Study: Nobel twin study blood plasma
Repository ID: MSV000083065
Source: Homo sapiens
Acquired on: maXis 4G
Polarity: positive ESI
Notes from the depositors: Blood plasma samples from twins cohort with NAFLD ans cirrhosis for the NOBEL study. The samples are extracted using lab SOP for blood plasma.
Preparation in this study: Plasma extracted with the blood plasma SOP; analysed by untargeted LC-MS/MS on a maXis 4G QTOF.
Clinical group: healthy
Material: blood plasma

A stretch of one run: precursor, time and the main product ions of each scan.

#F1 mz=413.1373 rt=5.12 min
'411.1764': 766
'411.1371': 1006
'398.0196': 569
'397.1321': 831
'386.6729': 1094
'385.0389': 919
'379.1679': 613
'367.2570': 809
'353.1217': 700
'351.0445': 569
'331.0992': 722
'330.1749': 700
'324.9686': 591
'313.1173': 722
'295.2148': 963
'295.1528': 722
'293.2054': 1510
'266.9575': 1006
'265.1425': 700
'260.2244': 897
'255.1139': 1094
'253.2001': 1510
'220.0377': 569
'218.1290': 744
'200.9621': 1006
'198.1449': 766
'188.1500': 1072
'185.1197': 700
'183.0601': 788
'175.9351': 1182
'161.1344': 700
'153.1281': 1072
'149.0167': 744
'142.9393': 10000
'123.0763': 700
'114.0528': 788

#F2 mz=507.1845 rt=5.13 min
'484.1660': 2377
'461.1444': 4456
'444.1531': 3564
'443.1400': 10000
'441.1071': 2079
'429.1271': 2524
'428.2914': 2079
'426.1389': 1732
'425.1384': 3118
'422.8702': 1832
'386.1673': 2228
'363.1776': 2971
'361.1686': 1633
'345.0831': 1980
'333.0122': 2079
'332.1903': 2030
'307.1188': 1633
'295.0775': 1633
'290.0278': 1832
'281.0555': 1832
'263.2924': 1683
'262.9779': 2079
'259.0158': 2129
'254.2211': 1881
'254.1384': 1633
'247.0984': 1633
'208.9968': 2079
'188.9620': 2573
'178.9403': 1683
'164.9308': 1683
'154.9354': 4653
'149.0970': 2228
'145.1003': 3069
'133.1064': 2278
'131.1246': 2129
'109.0976': 1832

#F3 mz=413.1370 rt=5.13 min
'413.1343': 2039
'410.2260': 1068
'389.1009': 906
'375.1115': 1683
'370.1865': 2039
'354.2276': 1100
'353.1674': 1133
'341.0932': 1198
'339.2662': 1392
'339.1849': 1100
'337.9759': 1165
'323.8765': 1036
'310.0933': 1554
'304.9636': 1877
'293.1080': 1003
'289.1933': 939
'275.0677': 1683
'254.1944': 1294
'253.1942': 3203
'253.1542': 1392
'235.1688': 1068
'229.9172': 939
'229.0159': 1230
'228.0321': 842
'226.1812': 1423
'214.1595': 939
'197.0748': 1294
'191.0328': 1068
'184.0209': 1165
'161.1364': 2362
'161.1014': 1230
'145.1023': 874
'142.9388': 10000
'139.0043': 1392
'135.1203': 971
'81.0718': 1133

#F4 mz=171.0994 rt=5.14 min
'171.0995': 10000
'155.9405': 741
'136.0744': 1134
'135.0795': 648
'134.0634': 764
'129.9363': 695
'128.9850': 718
'111.0798': 833
'110.0673': 787
'107.0839': 903
'106.9970': 463
'98.9771': 833
'97.0251': 509

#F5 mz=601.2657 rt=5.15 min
'601.2732': 8853
'599.2268': 1345
'584.2617': 1085
'583.2593': 1085
'581.2453': 1171
'557.3127': 889
'495.1864': 911
'488.2372': 846
'479.0713': 1150
'478.2292': 955
'464.2189': 868
'463.2052': 998
'457.0278': 998
'409.0889': 825
'344.1980': 846
'336.9033': 998
'336.6794': 889
'331.0079': 1736
'325.1178': 976
'299.1394': 10000
'297.1276': 1649
'283.0955': 1714
'271.2006': 846
'271.1585': 1063
'267.1136': 2343
'256.2225': 825
'243.1097': 976
'240.1297': 1128
'239.1142': 1019
'228.9629': 998
'226.1084': 933
'212.1308': 2061
'198.0882': 933
'183.1190': 846
'173.0140': 889
'86.0993': 933

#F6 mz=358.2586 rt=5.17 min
'358.2611': 10000
'356.2501': 1730
'356.0778': 1069
'353.0204': 1221
'343.1631': 687
'335.0050': 814
'314.9504': 967
'314.0134': 636
'313.2165': 1043
'297.2758': 1069
'282.0419': 1043
'277.3255': 865
'268.8131': 687
'250.8090': 1069
'245.1091': 712
'239.0459': 687
'216.0919': 611
'203.1083': 636
'196.9837': 738
'194.0867': 1196
'191.0807': 1069
'183.0627': 738
'179.1376': 865
'163.0770': 840
'158.9319': 636
'153.1286': 942
'151.0698': 764
'145.0278': 865
'137.1356': 967
'134.0910': 687
'132.8880': 891
'131.9915': 636
'129.0515': 712
'119.0832': 865
'95.0881': 814
'85.0288': 687

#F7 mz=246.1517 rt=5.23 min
'246.1548': 10000
'237.0657': 1049
'235.0883': 1509
'230.9074': 844
'229.1271': 1151
'229.0708': 844
'227.1816': 844
'219.0190': 767
'216.1409': 921
'213.0302': 1227
'210.1483': 870
'205.1262': 742
'204.0714': 716
'203.0782': 972
'201.0774': 1381
'200.1432': 2072
'199.0956': 946
'199.0228': 921
'189.0239': 870
'187.1299': 716
'179.0003': 690
'161.0228': 818
'149.0995': 844
'144.9915': 767
'142.1582': 3428
'125.0978': 1023
'124.9893': 1381
'124.0848': 895
'121.0988': 921
'117.9898': 946
'109.0638': 1305
'105.0343': 690
'88.0312': 946
'85.0319': 742
'83.0888': 844
'76.0246': 1177

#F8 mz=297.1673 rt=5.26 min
'297.1683': 10000
'295.1562': 1094
'279.2394': 1602
'278.9190': 1289
'277.8133': 1211
'277.1118': 1523
'255.1163': 938
'253.0755': 2031
'245.2208': 1211
'245.1472': 1523
'237.1343': 1133
'235.0582': 938
'223.1427': 1406
'223.0648': 1172
'221.1954': 977
'220.1079': 1914
'209.8696': 1250
'204.1163': 1289
'195.1499': 1211
'191.1767': 1250
'184.1338': 1641
'168.9663': 1719
'165.0735': 938
'160.1211': 1328
'155.1063': 1484
'154.9361': 1875
'149.1378': 1406
'148.9936': 1328
'136.9215': 1484
'130.0515': 1953
'125.0971': 1328
'123.0829': 1133
'123.0138': 1719
'109.0985': 1445
'102.0559': 1133
'95.0868': 1055

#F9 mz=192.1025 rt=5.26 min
'192.1021': 10000
'190.1017': 726
'180.0654': 491
'177.9926': 598
'173.0040': 641
'168.9465': 662
'167.9816': 491
'159.0483': 748
'155.9708': 449
'154.9724': 705
'150.9372': 705
'150.0126': 1538
'149.0212': 641
'146.9953': 748
'141.9604': 534
'138.0690': 790
'132.0049': 854
'130.0217': 812
'119.0283': 1025
'111.0813': 726
'105.9556': 662
'102.9670': 641
'88.0104': 620
'79.0541': 769

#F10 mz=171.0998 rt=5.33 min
'171.0995': 10000
'167.9523': 679
'161.0850': 1003
'159.0600': 1239
'151.1100': 708
'140.0474': 974
'132.0368': 1593
'131.9348': 1327
'130.0018': 767
'129.0631': 1416
'128.9825': 826
'127.1135': 944
'117.0448': 1593
'114.9464': 944
'113.0974': 1091
'111.0783': 1387
'109.1004': 1033
'105.0364': 944
'100.9902': 443
'97.0647': 974
'95.0860': 1033
'88.9508': 1268

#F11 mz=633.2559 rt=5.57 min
'633.2549': 10000
'631.2768': 1658
'630.3740': 1444
'616.2399': 1996
'615.2442': 3762
'554.2224': 695
'541.2075': 731
'528.2214': 731
'526.9831': 856
'485.1448': 909
'469.2182': 713
'454.3541': 1052
'436.3430': 891
'413.1700': 713
'400.3262': 1871
'353.1857': 713
'313.1509': 713
'310.1445': 802
'303.1535': 677
'301.1528': 820
'299.1399': 1711
'297.1192': 713
'285.1178': 1444
'274.2715': 660
'272.1209': 731
'270.0913': 856
'251.0878': 820
'229.0986': 695
'227.1207': 2032
'225.1001': 963
'213.1516': 749
'209.1096': 891
'197.0938': 820
'187.1436': 856
'123.0398': 695
'81.0710': 749

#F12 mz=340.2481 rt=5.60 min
'340.2505': 10000
'335.1165': 730
'320.0471': 426
'311.1768': 1298
'310.1334': 629
'300.8553': 609
'281.1196': 588
'264.2057': 446
'262.9122': 710
'247.0254': 1136
'245.1476': 710
'233.1870': 527
'229.0799': 974
'227.1376': 649
'227.0163': 406
'225.0369': 527
'220.0560': 953
'203.1038': 994
'202.1013': 649
'196.8630': 609
'179.1099': 811
'164.0699': 771
'162.1351': 791
'161.1353': 1055
'157.0568': 568
'157.0124': 811
'144.1006': 1643
'141.0938': 710
'133.8628': 670
'133.0940': 892
'109.0547': 690
'95.0975': 771
'93.0655': 487
'85.0659': 609
'85.0282': 2739
'81.0256': 791

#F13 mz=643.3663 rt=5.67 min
'641.3472': 950
'624.3412': 760
'557.2692': 817
'492.8676': 742
'464.1916': 970
'463.1723': 894
'450.3272': 703
'449.3211': 742
'447.9618': 742
'433.3323': 950
'432.3313': 1768
'431.3189': 6997
'419.7041': 703
'419.1896': 798
'414.3044': 3232
'413.3043': 10000
'412.7192': 1027
'408.0033': 856
'382.9658': 703
'376.0549': 837
'354.8871': 856
'303.1824': 723
'228.1893': 798
'225.0048': 931
'215.1760': 1008
'215.0995': 742
'175.0217': 723
'159.1187': 856
'140.0719': 684
'138.9303': 837
'129.1046': 1521
'125.1082': 817
'120.0798': 950
'95.0871': 723
'88.0318': 665
'86.0959': 703

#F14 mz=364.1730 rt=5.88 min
'364.1740': 10000
'345.1038': 312
'326.0219': 449
'322.0659': 424
'319.9415': 499
'304.1549': 611
'303.9744': 399
'298.1684': 449
'292.9696': 461
'291.0129': 387
'273.1852': 324
'250.9238': 324
'245.1260': 387
'242.9379': 312
'235.0907': 411
'234.1816': 449
'233.1932': 3105
'233.1524': 511
'228.1165': 436
'227.1441': 337
'220.1361': 436
'217.1553': 411
'212.9365': 312
'212.1021': 461
'209.0850': 486
'177.9280': 411
'177.1167': 536
'173.0256': 586
'162.1265': 312
'157.1235': 636
'149.0612': 898
'149.0267': 760
'129.0462': 312
'119.0076': 387
'111.1144': 374
'107.0501': 411

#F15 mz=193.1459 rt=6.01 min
'176.9685': 1611
'173.1038': 2085
'173.0076': 1659
'171.0710': 2795
'171.0072': 1279
'170.0525': 2133
'167.0466': 3696
'156.0362': 1707
'153.0299': 1327
'146.0228': 1659
'138.1306': 1896
'136.0519': 1611
'135.0417': 1896
'133.0639': 1564
'130.0114': 1848
'123.0737': 1564
'121.1025': 1659
'107.9555': 2703
'84.0798': 3459
'83.0732': 10000
'82.0693': 1896

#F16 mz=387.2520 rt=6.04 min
'387.2463': 10000
'371.2716': 1787
'369.8674': 1447
'369.2388': 2893
'351.2351': 1702
'351.2007': 1532
'349.2766': 1744
'329.0310': 1447
'328.2436': 1532
'326.9799': 1532
'323.2388': 1575
'315.1900': 1447
'289.2046': 1617
'267.1799': 2383
'265.1230': 1320
'262.1878': 1447
'251.1388': 1660
'247.1368': 1362
'246.1340': 1575
'245.0784': 1830
'229.1567': 3191
'229.0150': 1958
'227.1436': 3745
'200.1545': 3064
'199.1019': 1617
'197.0784': 1362
'173.1334': 1660
'167.0514': 1744
'160.0375': 1958
'159.0128': 1575
'158.9304': 1320
'157.0349': 1660
'135.0450': 1702
'125.1029': 1787
'121.0648': 1660
'85.0287': 2170

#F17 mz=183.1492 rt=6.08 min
'183.1467': 7002
'179.0239': 856
'172.0955': 856
'162.0112': 403
'161.9707': 1284
'159.9677': 1940
'156.1368': 10000
'155.9749': 756
'153.0879': 453
'148.9721': 1209
'142.9991': 856
'141.9601': 5591
'131.9587': 957
'126.9655': 1284
'119.0676': 856
'112.0389': 554
'100.9433': 630
'97.9652': 881
'85.0629': 1838

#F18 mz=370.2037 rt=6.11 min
'370.2083': 10000
'335.2377': 1053
'334.2915': 1140
'327.2070': 1550
'326.0020': 1228
'324.6791': 1521
'315.1165': 1813
'313.1872': 906
'310.1865': 2603
'306.9971': 936
'293.1829': 1169
'289.1355': 1169
'279.1533': 1024
'270.1872': 936
'268.9251': 1024
'260.8771': 965
'246.0438': 1199
'243.1391': 1024
'240.8869': 965
'226.9976': 965
'202.1015': 1024
'193.1278': 1228
'192.0282': 936
'183.1479': 1316
'165.0824': 1637
'161.1272': 965
'145.0983': 1024
'123.0780': 1053
'120.9640': 906
'119.0866': 1140
'116.0715': 936
'107.0844': 1082
'98.0603': 1199
'95.0865': 2018
'94.0301': 1111
'80.0274': 1111

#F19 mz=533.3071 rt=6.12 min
'523.5556': 1703
'518.3290': 4275
'514.9703': 1232
'499.2199': 1123
'498.2935': 870
'497.0424': 942
'490.1576': 870
'471.1523': 1449
'439.2006': 1051
'438.2877': 1268
'429.1797': 1160
'401.1247': 1014
'396.3455': 942
'388.7741': 1051
'375.2465': 1123
'368.7780': 1123
'367.9046': 1196
'356.2770': 1087
'326.9450': 1449
'322.9152': 1087
'261.9021': 942
'238.9592': 1414
'230.9012': 870
'225.0864': 1123
'218.9939': 1196
'216.0809': 1305
'207.0321': 1087
'191.1827': 1196
'185.0749': 1014
'184.0740': 10000
'181.0479': 1160
'179.1079': 1051
'177.0533': 1449
'154.1307': 1486
'113.0233': 1123
'99.9863': 1268

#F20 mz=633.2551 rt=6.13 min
'633.2565': 10000
'631.2449': 399
'629.8727': 335
'537.2188': 335
'515.2216': 387
'456.3116': 387
'430.1742': 381
'427.1583': 462
'383.1629': 445
'365.1635': 561
'357.0885': 358
'327.1359': 462
'326.1258': 913
'301.1246': 711
'300.1483': 1017
'299.1392': 3948
'285.1188': 474
'284.1202': 515
'283.1146': 532
'281.1285': 601
'273.1250': 601
'271.1472': 584
'266.1042': 347
'257.1241': 341
'256.1176': 676
'255.1180': 1312
'253.0974': 387
'242.1391': 416
'240.1265': 486
'227.1137': 578
'226.1090': 422
'225.1037': 1376
'217.0317': 428
'212.1013': 330
'184.0977': 335
'120.0867': 318

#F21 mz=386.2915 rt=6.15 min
'386.2928': 10000
'370.2708': 1116
'362.2278': 315
'353.2386': 1050
'350.2454': 334
'346.1411': 344
'342.9142': 267
'283.2050': 315
'269.1089': 353
'265.1872': 248
'261.1635': 363
'259.1219': 363
'257.1601': 258
'256.8864': 439
'245.0031': 458
'234.1305': 286
'209.0674': 315
'188.9104': 391
'188.0648': 248
'169.1028': 563
'166.9298': 305
'165.1629': 305
'147.1156': 248
'145.0474': 487
'144.1050': 429
'136.0473': 315
'128.0568': 334
'119.0845': 458
'111.0819': 315
'110.9741': 296
'109.1004': 592
'101.0561': 363
'95.0834': 496
'86.0352': 582
'85.0332': 372
'81.0698': 305

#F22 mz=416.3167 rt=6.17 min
'416.3201': 10000
'414.2400': 948
'397.3083': 1595
'381.3405': 823
'358.2826': 873
'357.2775': 1696
'348.9507': 923
'341.2850': 1796
'255.2111': 948
'249.8932': 1497
'246.0176': 823
'243.2091': 972
'241.1947': 848
'240.1858': 997
'234.1917': 798
'233.1973': 823
'229.1940': 1197
'203.9961': 1097
'201.1667': 1272
'201.1432': 923
'197.1431': 1172
'193.1649': 848
'189.1598': 1396
'188.8998': 798
'188.1526': 997
'177.1292': 1222
'176.9771': 848
'175.1534': 1571
'161.1331': 1447
'161.1041': 948
'149.1355': 1047
'142.0740': 1047
'135.1150': 1222
'97.0663': 1097
'84.0801': 1147
'76.0393': 2717

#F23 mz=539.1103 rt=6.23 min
'539.1099': 10000
'537.0934': 857
'521.3469': 595
'520.3544': 988
'519.3279': 2095
'518.3275': 5430
'518.2573': 524
'500.3170': 845
'491.0998': 488
'484.6904': 595
'483.7414': 583
'480.0867': 547
'453.0781': 631
'450.0874': 1095
'422.0940': 1333
'414.6880': 476
'410.0676': 500
'389.1634': 631
'381.1078': 547
'374.0680': 726
'370.6965': 643
'363.2895': 536
'349.9930': 512
'344.1226': 512
'337.2836': 524
'333.0693': 476
'311.1621': 559
'292.1085': 607
'251.1350': 643
'221.2007': 524
'184.0732': 8188
'159.0108': 464
'149.1334': 714
'133.1063': 583
'125.0008': 1846
'104.1075': 4714

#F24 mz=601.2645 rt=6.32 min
'601.2672': 6021
'599.2493': 10000
'598.5120': 713
'583.2497': 2327
'581.2366': 2515
'581.1883': 957
'555.3312': 713
'483.2014': 732
'449.1959': 2495
'447.1791': 788
'427.2639': 732
'426.1293': 1032
'423.2672': 844
'395.1770': 863
'370.1277': 807
'335.1474': 1069
'315.1357': 1069
'313.1135': 2627
'299.1393': 2251
'298.1344': 1313
'297.1255': 1538
'289.1365': 1182
'288.1653': 788
'287.1368': 769
'285.1281': 882
'263.1180': 994
'253.1306': 1688
'241.1052': 751
'239.1179': 1989
'225.1056': 844
'223.1283': 1219
'193.0774': 694
'189.1000': 826
'172.0745': 713
'129.0972': 1614
'125.1012': 844

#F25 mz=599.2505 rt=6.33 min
'599.2545': 10000
'583.2567': 1948
'582.1917': 2169
'581.2454': 2793
'553.2378': 1581
'540.2416': 1323
'527.0706': 1691
'511.2266': 1691
'510.2715': 2021
'474.2247': 1544
'418.1968': 1396
'411.1783': 1544
'409.2566': 1250
'402.7080': 1544
'393.1348': 1250
'380.1892': 1912
'355.9062': 1287
'347.0898': 1691
'338.1581': 1287
'297.1174': 2242
'289.1212': 1617
'274.7892': 1360
'242.1037': 2279
'227.1174': 1250
'211.0879': 1396
'207.1000': 1360
'198.0839': 1691
'197.1110': 1544
'181.1217': 1765
'180.1324': 1948
'180.1015': 4082
'165.1030': 1581
'130.1005': 1434
'121.1073': 1323
'113.0610': 1287
'83.0865': 1287

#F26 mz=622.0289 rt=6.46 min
'622.0297': 10000
'558.0140': 311
'541.0130': 180
'540.0073': 1284
'479.0022': 155
'477.9918': 353
'475.9889': 169
'455.9924': 349
'413.9789': 289
'393.9661': 305
'373.9579': 115
'335.2126': 111
'331.9476': 164
'327.9562': 98
'290.9249': 215
'289.9420': 149
'287.9467': 197
'286.1427': 150
'274.9330': 156
'269.9353': 253
'267.9435': 288
'254.9264': 159
'248.9166': 177
'247.9345': 312
'245.9367': 337
'243.9411': 248
'231.9385': 96
'229.9180': 118
'228.9104': 355
'227.9250': 460
'225.9324': 228
'210.9203': 101
'201.0550': 104
'191.9590': 166
'186.9615': 114
'125.9875': 145

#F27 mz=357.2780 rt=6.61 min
'357.2809': 10000
'355.6570': 1573
'339.2621': 1396
'319.2480': 939
'275.1985': 990
'261.1867': 939
'257.2263': 1625
'251.1590': 888
'247.1683': 1218
'245.2260': 1193
'243.2137': 863
'237.1679': 762
'231.1774': 812
'230.2046': 1218
'229.1976': 762
'215.0931': 762
'211.1318': 1041
'201.1644': 1573
'197.0379': 1244
'177.1302': 939
'175.1074': 990
'170.9612': 1142
'167.1035': 812
'163.0447': 762
'161.1340': 2056
'159.1102': 990
'149.1234': 990
'147.1139': 914
'135.1129': 939
'133.1028': 888
'130.0923': 990
'129.1026': 1776
'121.1018': 762
'107.0832': 762
'85.0323': 1015
'77.0063': 787

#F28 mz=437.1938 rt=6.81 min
'437.1971': 10000
'429.7802': 727
'419.1928': 461
'418.9386': 638
'405.2630': 497
'405.1966': 479
'398.3220': 869
'378.1336': 425
'376.3224': 479
'373.2747': 727
'366.9832': 532
'357.2956': 603
'353.0938': 461
'322.1587': 745
'321.2086': 674
'320.9826': 532
'319.1812': 425
'309.1580': 2181
'303.1176': 1064
'296.7567': 532
'296.1966': 514
'283.0941': 497
'277.1314': 479
'267.2727': 603
'265.1459': 585
'259.0145': 514
'249.1584': 532
'241.0950': 408
'233.1811': 745
'217.0748': 390
'212.8766': 674
'208.0981': 656
'184.0746': 692
'119.0849': 603
'109.0919': 958
'80.9446': 461

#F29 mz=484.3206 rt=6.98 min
'484.3140': 2878
'463.3001': 1091
'446.2068': 1061
'441.3332': 4727
'440.3319': 10000
'435.9282': 1182
'429.8216': 1273
'382.2630': 970
'381.2495': 2605
'344.9735': 970
'337.2663': 909
'335.2452': 1788
'289.2478': 1243
'271.2422': 1000
'269.1890': 909
'251.1394': 1061
'243.0163': 2061
'193.2082': 1484
'187.1085': 1091
'186.1035': 3516
'185.1007': 7031
'184.0723': 2091
'183.0458': 1212
'169.0465': 1061
'157.0691': 1030
'153.0464': 1273
'149.0100': 1425
'130.0480': 1333
'129.0500': 2091
'127.0335': 2181
'126.0247': 1212
'125.0585': 1061
'123.0773': 1182
'121.1035': 2091
'121.0889': 1333
'104.1092': 2333

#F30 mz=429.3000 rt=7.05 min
'429.3038': 10000
'415.2222': 786
'390.2572': 1262
'383.1699': 809
'367.1687': 1000
'348.2331': 1476
'341.2959': 786
'340.2059': 786
'319.1835': 857
'305.1864': 833
'294.1835': 952
'287.1654': 952
'282.0945': 809
'273.2077': 857
'257.2280': 928
'223.0602': 1000
'221.1946': 833
'215.1898': 1333
'203.1803': 1786
'201.1651': 1857
'184.0680': 881
'175.1443': 952
'163.1526': 928
'163.1107': 1333
'161.1302': 809
'161.0977': 809
'149.1333': 1643
'147.1154': 1428
'137.1008': 809
'133.0568': 1047
'121.0987': 1190
'119.0878': 762
'119.0642': 786
'111.0464': 809
'95.0859': 905
'81.0703': 1190

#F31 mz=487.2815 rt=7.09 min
'485.2257': 1094
'481.9714': 1602
'467.1771': 1407
'466.8011': 1133
'465.2604': 1445
'447.2486': 1094
'442.2388': 1289
'436.1146': 1055
'433.3473': 1407
'432.2177': 1094
'431.2144': 9612
'427.0127': 1055
'407.0527': 1016
'401.7339': 1797
'372.3214': 1172
'368.3086': 1289
'347.1595': 1094
'334.7247': 1211
'328.0802': 1289
'322.7395': 1133
'288.0423': 1328
'285.2448': 1485
'251.1623': 1172
'228.1845': 1641
'227.1623': 1133
'198.0764': 1289
'191.1057': 1055
'184.0717': 3908
'169.0997': 1485
'166.0886': 1016
'163.0445': 1875
'156.0718': 1094
'104.1060': 10000
'104.0894': 1485
'96.0132': 1133
'84.9605': 1485

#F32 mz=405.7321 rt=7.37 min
'403.2553': 1749
'403.1951': 2705
'367.1849': 2311
'367.1513': 1387
'361.1540': 1122
'353.1628': 3665
'353.1160': 1089
'346.1946': 1188
'345.1479': 1188
'335.1520': 3499
'318.1494': 1420
'317.1438': 2507
'312.1982': 1287
'311.1934': 1089
'296.1542': 1617
'296.0633': 1716
'288.8396': 1221
'276.1458': 6929
'267.1420': 3169
'261.0256': 1650
'248.1375': 1881
'245.1232': 1254
'236.9832': 1122
'223.0220': 1155
'205.1563': 1089
'184.0731': 10000
'180.9529': 1056
'162.9441': 1122
'150.1380': 1683
'126.0070': 1650
'124.0865': 1387
'118.9204': 1617
'104.1055': 4785
'86.9743': 1254
'85.0601': 1089
'84.0822': 1221

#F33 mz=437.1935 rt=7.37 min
'437.1913': 10000
'435.2673': 548
'428.2625': 598
'423.3136': 461
'417.3166': 971
'416.3206': 959
'407.0778': 610
'399.7918': 511
'395.1138': 511
'354.1616': 685
'342.2774': 698
'335.1551': 1532
'324.2818': 747
'323.2741': 511
'311.1807': 523
'303.2244': 423
'303.1253': 536
'275.1346': 523
'261.1965': 448
'245.1131': 486
'233.1426': 673
'197.1363': 461
'187.1500': 809
'185.1288': 473
'175.0654': 448
'174.1317': 498
'167.0724': 859
'159.1118': 498
'158.0823': 486
'156.0953': 536
'155.0873': 698
'146.1084': 909
'124.1204': 623
'111.1128': 498
'93.0693': 872
'85.0642': 411

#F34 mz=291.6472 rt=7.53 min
'283.1418': 1089
'250.1894': 1859
'249.1855': 10000
'249.1315': 437
'241.1145': 492
'240.0999': 1880
'233.1531': 2268
'232.1789': 492
'203.1064': 569
'198.9676': 513
'184.0722': 1324
'177.0878': 631
'169.0564': 513
'161.0939': 798
'133.1030': 486
'104.1075': 1498
'86.0948': 763
'81.0697': 486

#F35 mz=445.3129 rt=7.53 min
'445.3156': 10000
'443.7543': 205
'443.2365': 242
'422.6873': 179
'403.7476': 205
'386.7837': 221
'384.2706': 263
'369.2027': 174
'354.2163': 174
'350.1709': 174
'343.1928': 216
'329.2488': 174
'322.1477': 184
'315.2354': 263
'313.2660': 321
'302.2219': 200
'301.1941': 163
'301.1519': 195
'292.1538': 405
'274.7852': 221
'273.2295': 168
'262.8468': 221
'256.1291': 174
'255.1246': 200
'244.1842': 195
'243.1044': 179
'231.1816': 247
'211.0558': 179
'201.0556': 168
'195.1804': 274
'184.0751': 216
'184.0550': 174
'181.0993': 174
'123.1187': 163
'93.0715': 295
'85.0301': 242

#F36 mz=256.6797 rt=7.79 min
'254.1712': 984
'253.0973': 1147
'251.1652': 1147
'248.1808': 2788
'238.1401': 1016
'237.1465': 2032
'230.0937': 2917
'212.1072': 1082
'205.2274': 1147
'203.1552': 1573
'186.1078': 5771
'176.0339': 1016
'153.0470': 1082
'153.0120': 1213
'149.1333': 1213
'133.9200': 1180
'131.1579': 1377
'130.1614': 2886
'129.0733': 1115
'129.0476': 3081
'129.0045': 1147
'127.0319': 10000
'114.9593': 1672
'113.0193': 1016
'99.0436': 1082
'81.9117': 1115
'81.0675': 1049

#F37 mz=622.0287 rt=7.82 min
'622.0303': 10000
'558.0212': 402
'541.0032': 402
'540.0057': 1487
'477.9903': 608
'475.9867': 287
'455.9858': 203
'394.9781': 240
'393.9679': 307
'391.9704': 206
'363.2902': 216
'351.9736': 206
'332.9467': 216
'331.9574': 470
'313.6835': 206
'289.9417': 233
'287.9456': 291
'283.1107': 210
'274.9319': 237
'269.9365': 210
'267.9482': 388
'252.9306': 210
'248.9141': 358
'247.9307': 210
'246.9270': 270
'245.9360': 328
'232.9156': 186
'229.9198': 280
'228.9122': 412
'227.9282': 297
'212.9203': 257
'186.9615': 324
'170.9664': 176
'168.0017': 311
'164.9546': 193
'133.0841': 199

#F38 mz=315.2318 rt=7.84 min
'315.2343': 10000
'313.2750': 1888
'285.8167': 748
'284.2008': 1010
'283.2079': 1794
'277.2161': 2188
'265.1969': 953
'241.1987': 860
'239.1847': 748
'231.2132': 767
'217.1237': 1383
'215.1771': 785
'202.1024': 748
'199.1156': 2112
'196.0420': 916
'191.1033': 748
'189.1208': 710
'185.1306': 1738
'184.0723': 1888
'181.0227': 841
'173.0929': 748
'171.1146': 991
'169.1033': 729
'168.7995': 804
'157.0981': 1140
'155.0855': 2505
'145.1101': 1664
'143.0856': 1345
'141.0715': 1533
'131.0838': 1084
'129.0684': 2467
'117.0697': 785
'105.0697': 822
'95.0871': 1271
'93.0703': 710
'85.0973': 692

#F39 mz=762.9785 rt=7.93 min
'762.9753': 6646
'534.2930': 512
'518.3297': 1090
'497.3434': 462
'479.3185': 405
'478.3289': 1676
'459.2501': 2073
'393.1733': 570
'358.7912': 421
'313.2708': 1329
'305.2191': 405
'260.9241': 710
'185.0758': 1205
'184.0726': 7529
'162.9444': 520
'146.9803': 405
'125.0014': 529
'105.1122': 1371
'104.1073': 10000
'86.0957': 1074

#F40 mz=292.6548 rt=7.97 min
'284.1949': 3489
'284.1565': 3953
'284.0477': 2947
'282.7920': 3411
'265.1384': 4573
'263.1225': 4187
'256.1419': 3567
'249.0801': 3333
'241.7818': 3721
'241.1956': 4109
'240.1006': 8296
'228.9740': 5967
'223.1088': 3101
'219.2147': 3179
'209.1255': 2791
'198.9688': 4187
'192.9550': 3101
'184.0714': 8062
'180.9799': 2869
'172.9478': 4263
'165.0491': 3257
'159.0538': 4961
'154.1264': 3022
'153.0068': 3179
'149.0162': 5894
'136.9292': 10000
'132.0028': 3411
'124.9997': 8760
'122.1085': 3721
'121.0978': 3101
'118.9207': 4187
'112.9918': 8447
'105.0691': 3022
'93.0700': 3101
'86.0992': 5039
'79.0551': 3101
